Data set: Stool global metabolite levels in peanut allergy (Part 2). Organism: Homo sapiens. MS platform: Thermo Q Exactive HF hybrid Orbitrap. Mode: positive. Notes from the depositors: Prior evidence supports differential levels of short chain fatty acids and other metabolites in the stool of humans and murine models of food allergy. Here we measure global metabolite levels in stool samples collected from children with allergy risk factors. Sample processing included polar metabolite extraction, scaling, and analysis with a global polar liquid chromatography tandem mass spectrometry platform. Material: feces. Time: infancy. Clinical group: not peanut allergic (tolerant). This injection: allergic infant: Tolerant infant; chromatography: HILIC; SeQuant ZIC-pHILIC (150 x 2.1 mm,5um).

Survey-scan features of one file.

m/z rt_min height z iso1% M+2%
189.0955 4.11 1.5e5 - - -
151.0969 4.14 8.1e5 - - -
291.1356 4.14 4.6e5 1 15 -
203.1390 4.14 4.2e5 - - -
273.1796 4.14 4.1e5 - - -
231.1712 4.14 4.0e5 - - -
99.8387 4.14 3.9e5 - - -
291.1387 4.14 3.8e5 1 18 -
287.0988 4.14 3.3e5 - - -
174.0548 4.14 3.3e5 - - -
295.1639 4.14 2.4e5 - - -
175.1083 4.14 2.3e5 - - -
218.1029 4.14 1.7e5 - - -
249.1264 4.14 1.5e5 - - -
96.2239 4.14 1.4e5 - - -
121.7818 4.14 1.3e5 - - -
77.9407 4.14 1.0e5 - - -
100.0662 4.16 5.5e5 - - -
110.0606 4.16 2.1e5 - - -
161.1005 4.16 2.0e5 - - -
95.0610 4.16 1.9e5 - - -
199.1949 4.16 1.8e5 - - -
133.0974 4.16 1.6e5 - - -
161.0811 4.16 1.6e5 - - -
214.0507 4.16 1.4e5 - - -
230.1500 4.16 1.4e5 - - -
100.1122 4.19 4.1e5 - - -
151.0324 4.19 2.9e5 - - -
101.0610 4.19 2.1e5 - - -
99.8572 4.19 1.8e5 - - -
289.1184 4.19 1.4e5 - - -
146.0636 4.19 1.4e5 - - -
188.1395 4.19 1.3e5 - - -
206.1920 4.19 1.2e5 - - -
254.1385 4.19 1.2e5 - - -
199.0930 4.19 1.1e5 - - -
259.1665 4.21 2.2e5 - - -
242.1587 4.21 2.2e5 - - -
154.0866 4.21 2.0e5 - - -
235.1286 4.21 1.7e5 - - -
191.0453 4.21 1.5e5 - - -
142.1059 4.21 1.2e5 - - -
122.0578 4.21 1.1e5 - - -
237.1244 4.23 2.8e5 - - -
180.1025 4.23 2.7e5 - - -
204.0865 4.23 1.3e5 - - -
466.1995 4.23 1.2e5 - - -
206.0853 4.25 5.2e5 - - -
151.0329 4.25 3.7e5 - - -
182.0818 4.25 2.9e5 - - -
171.1497 4.25 2.6e5 - - -
179.0912 4.25 2.0e5 - - -
218.1572 4.25 2.0e5 - - -
174.1260 4.25 2.0e5 - - -
96.0448 4.25 1.5e5 - - -
425.2419 4.25 1.4e5 - - -
166.0326 4.25 1.1e5 - - -
135.1020 4.28 3.9e5 - - -
228.1217 4.28 3.4e5 - - -
185.1287 4.28 3.2e5 - - -
194.0817 4.28 2.8e5 - - -
129.0658 4.28 2.5e5 - - -
295.1665 4.28 2.3e5 - - -
259.1640 4.28 2.2e5 - - -
144.9827 4.28 2.2e5 - - -
194.1183 4.28 2.0e5 - - -
225.1341 4.28 1.8e5 - - -
122.0583 4.28 1.5e5 - - -
196.1180 4.28 1.1e5 - - -
134.0816 4.30 6.3e5 - - -
130.0867 4.30 4.6e5 - - -
150.0589 4.30 3.9e5 - - -
167.0818 4.30 3.2e5 - - -
104.0534 4.30 2.4e5 - - -
237.1223 4.30 2.2e5 - - -
161.0813 4.30 2.2e5 - - -
242.1609 4.30 1.9e5 - - -
472.3665 4.30 1.7e5 - - -
201.0732 4.30 1.6e5 - - -
130.0503 4.30 1.6e5 - - -
225.1324 4.30 1.6e5 - - -
427.3275 4.30 1.5e5 - - -
179.0920 4.30 1.5e5 - - -
90.0920 4.30 1.4e5 - - -
196.0634 4.30 1.4e5 - - -
118.0643 4.30 1.4e5 - - -
314.1798 4.30 1.1e5 - - -
100.0594 4.33 5.4e5 - - -
199.1085 4.33 3.5e5 - - -
228.1197 4.33 2.9e5 - - -
76.0764 4.33 2.5e5 - - -
138.0915 4.33 1.4e5 - - -
264.1439 4.33 1.0e5 - - -
210.1129 4.35 3.8e5 - - -
248.1495 4.35 1.0e5 - - -
129.0664 4.37 4.0e5 - - -
169.1170 4.37 3.6e5 - - -
194.0646 4.37 3.3e5 - - -
230.1510 4.37 1.7e5 - - -
230.1496 4.37 1.7e5 - - -
